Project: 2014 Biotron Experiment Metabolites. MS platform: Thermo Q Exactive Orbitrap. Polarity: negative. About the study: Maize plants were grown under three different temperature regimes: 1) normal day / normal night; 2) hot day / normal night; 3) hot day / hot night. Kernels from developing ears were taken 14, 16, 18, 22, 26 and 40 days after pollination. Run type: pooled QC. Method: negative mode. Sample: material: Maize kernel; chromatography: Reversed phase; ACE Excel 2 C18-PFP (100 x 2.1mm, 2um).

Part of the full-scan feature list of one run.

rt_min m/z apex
13.54 529.3041 2.6e4
13.54 90.9937 4.3e4
13.55 91.0932 1.5e4
13.56 140.9861 1.4e5
13.56 379.1553 2.9e4
13.56 299.2223 2.6e4
13.59 253.1806 1.7e4
13.60 480.9696 2.9e4
13.60 545.9701 2.8e4
13.61 269.2116 7.8e4
13.61 135.0200 1.7e4
13.62 275.1655 1.9e4
13.63 283.1913 3.1e4
13.63 140.9861 1.5e5
13.63 416.3381 3.7e4
13.64 112.9549 3.0e4
13.65 309.2068 1.3e5
13.65 343.2847 2.5e4
13.65 295.2272 3.4e4
13.65 92.0249 2.1e4
13.66 345.1317 1.4e5
13.66 112.9725 8.2e4
13.66 90.9938 5.0e4
13.66 413.1198 3.5e4
13.66 140.9861 1.6e5
13.66 446.9884 1.8e4
13.67 310.2102 2.6e4
13.68 96.9597 1.3e5
13.69 327.1964 9.0e4
13.69 91.0126 4.3e4
13.69 270.2073 1.8e4
13.69 405.0621 1.7e4
13.69 191.9318 1.5e4
13.69 190.0156 3.2e4
13.70 112.9537 5.1e4
13.71 112.9603 2.5e4
13.72 247.1335 7.7e4
13.72 144.9771 4.6e4
13.73 656.8851 2.0e4
13.73 239.0672 1.6e4
13.75 287.2227 2.0e4
13.75 259.0354 8.1e4
13.75 113.0179 4.9e4
13.75 112.9548 3.4e4
13.77 93.0075 9.3e4
13.77 323.1897 5.4e4
13.77 112.9661 1.5e4
13.77 339.2540 1.5e4
13.78 193.9069 1.9e4
13.78 256.0980 5.5e4
13.80 112.9592 1.9e4
13.80 337.1513 1.6e4
13.81 142.9817 9.4e4
13.81 89.0240 1.4e5
13.81 381.2258 6.0e4
13.82 173.9260 4.0e4
13.83 113.0116 2.5e4
13.84 449.2127 2.0e4
13.85 113.0168 4.7e4
13.85 190.9913 1.6e4
13.86 485.1787 4.6e4
13.87 477.0242 1.3e5
13.87 426.0267 3.0e4
13.87 343.2848 1.6e4
13.87 363.0312 8.3e4
13.87 399.0070 6.6e4
13.87 416.3378 2.4e4
13.89 343.0245 2.9e4
13.89 187.9416 2.0e4
13.89 453.0632 1.9e4
13.90 222.0771 6.3e4
13.90 285.2068 4.0e4
13.90 112.9550 3.2e4
13.90 271.2276 2.4e4
13.90 367.2849 1.9e4
13.90 193.9069 1.6e4
13.90 113.0169 5.0e4
13.90 91.0259 2.9e4
13.90 225.0615 2.3e4
13.91 90.9939 4.3e4
13.92 367.2155 3.7e4
13.92 295.1743 1.1e5
13.92 429.1539 6.3e4
13.92 588.8966 4.4e4
13.93 497.1410 2.6e4
13.93 140.9861 1.5e5
13.93 96.9597 1.1e5
13.93 393.1715 3.4e4
13.93 113.0184 2.1e4
13.94 383.2798 2.0e4
13.96 142.9817 1.0e5
13.96 267.1962 5.2e4
13.97 377.1941 2.4e4
13.98 309.2067 1.4e5
13.98 501.1736 1.8e4
13.99 91.0275 1.7e4
13.99 140.9861 1.6e5
13.99 411.2422 1.7e4
14.01 243.1959 1.1e5
14.01 112.9607 2.5e4
14.01 447.1971 2.0e4
14.02 96.9597 1.2e5
14.02 129.9363 2.1e4
14.02 297.2431 1.7e5
14.02 379.2094 6.0e4
14.02 112.9534 5.4e4
14.02 98.9649 1.6e4
14.03 165.0408 5.7e4
14.04 113.0165 4.8e4
14.04 373.0705 4.4e4
14.04 234.1580 2.9e4
14.04 134.0471 2.3e4
14.04 411.9853 5.3e4
14.04 299.2222 2.5e4
14.04 375.0656 2.1e4
14.05 140.9861 1.8e5
14.05 641.1221 4.2e4
14.05 113.1102 2.7e4
14.05 233.1545 1.6e5
14.05 142.9817 1.2e5
14.06 112.9539 5.1e4
14.06 100.9333 4.6e4
14.06 615.1223 2.0e4
14.06 153.0191 1.6e4
14.07 89.0240 1.5e5
14.07 377.0613 2.5e4
14.08 96.9597 1.1e5
14.08 225.1495 6.9e4
14.08 825.5757 6.1e4
14.08 271.2275 4.4e4
14.08 767.2626 2.2e4
14.09 257.1313 1.1e5
14.09 91.0127 4.6e4
14.09 349.0667 1.5e4
14.10 267.1601 1.5e5
14.10 443.3161 2.1e4
14.11 113.0173 5.2e4
14.13 140.9861 1.7e5
14.13 241.1807 3.1e4
14.13 349.2053 2.7e4
14.13 96.9597 1.1e5
14.13 90.9806 2.9e4
14.13 113.0102 2.1e4
14.14 112.9725 7.5e4
14.14 90.9936 4.0e4
14.15 112.9544 4.9e4
14.16 142.9817 1.2e5
14.16 412.3066 1.9e4
14.16 298.2464 3.6e4
14.16 365.2302 3.1e4
14.16 283.2276 1.7e4
14.16 433.2183 1.7e4
14.17 267.1961 1.7e5
14.17 146.9659 3.3e4
14.17 335.1836 2.3e4
14.18 111.0312 1.6e4
14.18 630.8853 1.5e4
14.19 90.9939 3.8e4
14.19 91.0266 2.5e4
14.19 229.1233 2.1e4
14.20 160.9352 2.1e4
14.21 281.2119 1.8e4
14.21 339.2540 1.7e4
14.23 363.2151 1.6e4
14.23 181.0715 3.7e4
14.23 562.8972 1.6e4
14.24 293.2121 1.0e5
14.24 307.1948 2.5e4
14.25 201.0404 2.4e4
14.26 247.1703 2.2e4
14.26 594.9636 1.0e5
14.26 429.1920 1.8e4
14.27 361.2057 5.5e4
14.28 120.9963 3.1e4
14.28 530.9674 1.7e4
14.29 405.1922 4.3e4
14.30 271.2275 8.2e4
14.31 140.9861 1.7e5
14.32 176.8432 1.7e4
14.33 291.1598 4.0e4
14.35 281.2119 2.4e4
14.36 340.2028 9.2e4
14.36 407.1873 4.9e4
14.36 255.1966 1.6e4
14.37 89.0240 1.4e5
14.37 194.0767 3.2e4
14.38 119.0249 1.5e4
14.39 140.9861 1.7e5
14.39 381.2249 2.8e4
14.39 299.2589 9.5e4
14.39 144.9771 5.7e4
14.40 367.2464 1.7e4
14.41 113.0103 2.7e4
14.41 412.3066 1.7e4
14.41 375.2209 1.5e4
14.42 140.9861 1.6e5
14.42 235.1700 2.9e4
14.42 358.1659 2.3e4
14.43 240.9110 1.7e4
14.43 171.0661 1.6e4
14.44 239.0674 1.4e5
14.44 90.9937 4.1e4
14.44 294.2156 1.9e4
14.45 937.6103 2.1e4
14.46 267.1961 7.8e4
14.46 335.1838 1.8e4
14.46 344.2440 1.6e4
14.46 245.1182 1.5e4
14.46 449.2186 2.6e4
14.47 475.1742 1.7e4
14.48 375.1816 2.1e4
14.48 111.0312 1.6e4
14.49 140.9861 1.8e5
14.49 483.1627 1.6e4
14.50 112.9723 6.4e4
14.51 341.1959 1.9e4
14.51 482.9763 1.5e4
14.51 342.2281 1.5e4
14.52 140.9861 1.7e5
14.52 425.2574 1.6e5
14.52 142.9817 1.3e5
14.52 493.2451 2.0e4
14.55 469.2830 7.0e4
14.56 113.0112 2.6e4
14.56 140.9861 1.8e5
14.56 513.3103 3.2e4
14.58 112.9598 2.4e4
14.59 300.2621 2.0e4
14.59 303.2000 2.2e4
14.61 313.2385 1.3e5
14.61 98.9554 8.9e4
14.61 286.9437 6.6e4
14.61 257.2123 6.0e4
14.62 112.9724 6.8e4
14.62 288.9411 6.2e4
14.62 243.1963 3.6e4
14.62 248.0782 1.6e4
14.63 91.0126 5.1e4
14.63 365.2696 1.9e4
14.63 314.2414 2.9e4
14.63 294.1710 2.3e4
14.63 178.8430 1.5e4
14.64 269.2120 9.1e4
14.64 112.9604 2.3e4
14.64 113.1101 2.3e4
14.64 112.8600 1.7e4
14.65 140.9861 1.7e5
14.65 271.2274 2.7e4
14.65 92.0065 1.8e5
14.65 100.9606 7.0e4
14.66 113.0112 2.1e4
14.66 142.9817 1.4e5
14.66 112.9532 4.7e4
14.67 381.2306 1.5e4
14.68 308.2227 3.7e4
14.68 283.1914 1.8e4
14.68 140.9861 1.8e5
14.68 964.6290 1.9e4
14.69 90.9937 4.1e4
14.69 255.1965 4.0e4
14.69 112.9607 2.1e4
14.71 253.1268 1.1e5
14.72 277.1441 4.3e4
14.72 281.2117 3.2e4
14.72 431.2021 3.1e4
14.72 341.1755 1.9e4
14.72 363.2147 8.3e4
14.73 341.2332 4.2e4
14.73 90.9936 3.3e4
14.73 513.2862 2.8e4
14.73 125.0243 1.6e4
14.74 120.9963 2.2e4
14.74 254.1299 1.9e4
14.74 138.8601 1.8e4
14.75 90.9799 2.7e4
14.76 321.2105 1.8e4
14.78 445.2986 1.0e5
14.79 412.3065 1.7e4
14.81 871.5524 3.6e4
14.81 800.5456 2.6e4
14.81 335.2173 2.3e4
14.82 308.2227 5.0e4
14.82 112.9672 1.5e4
14.82 351.2211 1.1e5
14.82 816.6128 2.8e4
14.82 367.2848 1.8e4
14.83 333.2194 6.6e4
14.83 963.6273 3.0e4
14.83 361.1994 1.8e4
14.83 294.2156 1.9e4
14.83 143.0349 1.8e4
14.85 234.1496 3.7e4
14.85 473.0338 2.8e4
14.85 431.2019 2.4e4
14.85 112.9607 2.0e4
14.86 113.0104 2.0e4
14.87 363.2144 7.5e4
14.87 119.9469 1.6e4
14.90 283.2275 2.2e4
14.91 767.5306 1.6e4
14.92 337.1986 3.6e4
14.92 91.0128 3.6e4
14.92 339.2539 2.0e4
14.92 270.2155 2.9e4
14.94 269.2119 1.6e5
14.95 239.0597 8.2e4
14.95 112.9723 7.1e4
14.95 90.9937 4.1e4
14.95 769.5013 1.7e4
14.95 479.0810 1.2e5
14.95 644.9610 8.0e4
14.95 395.2462 4.6e4
14.95 345.1858 4.1e4
14.95 165.0408 2.8e4
14.95 116.0350 1.7e4
14.96 142.9817 1.6e5
14.96 862.5536 6.2e4
14.96 815.6067 1.7e4
14.97 113.0176 4.2e4
14.97 824.5442 2.7e4
14.97 765.5158 1.7e4
14.98 475.0304 2.1e4
14.98 224.8034 1.5e4
14.98 112.9540 4.3e4
14.98 90.9804 2.4e4
14.99 140.9861 1.8e5
15.00 389.1978 2.2e4
15.00 342.2280 1.5e4
15.01 112.9605 2.0e4
15.02 100.9607 8.5e4
15.03 889.6825 2.6e4
15.03 439.2731 2.1e4
15.03 280.9828 1.5e4
15.04 100.9606 8.6e4
15.05 113.0108 2.2e4
15.06 281.2117 2.5e4
15.07 250.1529 2.7e4
15.07 317.1367 2.1e4
15.08 113.0168 4.1e4
15.08 814.6031 3.2e4
15.08 367.2848 2.0e4
15.09 249.1493 1.6e5
15.10 100.9607 8.0e4
15.10 919.4753 2.7e4
15.12 929.5381 2.6e4
15.12 314.9679 1.7e4
15.12 358.9763 1.5e4
15.12 831.6588 2.2e4
15.12 747.5094 1.5e4
15.13 803.5636 1.8e5
15.13 852.4875 2.5e4
15.13 312.9706 2.2e4
15.15 918.4718 5.6e4
15.16 142.9959 5.9e4
15.16 293.9745 1.6e4
15.16 190.9913 1.5e4
15.19 850.4841 1.5e5
15.19 863.5562 2.7e4
15.19 311.2225 5.3e4
15.19 339.2152 3.7e4
15.21 142.9817 1.6e5
15.22 808.5120 2.5e4
15.23 100.9607 8.8e4
15.23 112.9727 6.4e4
15.23 90.9939 4.0e4
15.23 487.1943 2.7e4
15.23 90.9805 2.5e4
15.23 91.0274 1.8e4
15.24 740.5235 1.4e5
15.24 926.6111 2.1e4
15.24 405.1873 2.3e4
15.25 337.1991 6.1e4
15.25 888.6769 4.2e4
15.25 471.1992 2.6e4
15.25 142.9817 1.6e5
15.25 809.5162 2.7e4
15.25 341.2333 1.6e4
15.26 363.2147 6.0e4
15.26 431.2019 1.9e4
15.27 113.0169 4.1e4
15.27 140.9861 1.8e5
15.27 144.9771 8.3e4
15.27 901.5958 2.1e4
15.28 326.1887 8.1e4
15.28 741.5279 6.5e4
15.28 784.5021 6.1e4
15.29 717.5160 6.0e4
15.29 833.5180 1.6e4
15.31 112.9723 5.1e4
15.31 925.6623 1.5e4
15.31 175.0623 1.6e4
15.32 861.5482 1.2e5
15.32 100.9607 8.9e4
15.33 142.9817 1.6e5
15.33 912.5937 1.9e4
15.33 412.3064 2.0e4
15.34 481.1034 1.6e4
15.34 968.5759 2.4e4
15.35 611.1583 2.7e4
15.35 90.9936 2.6e4
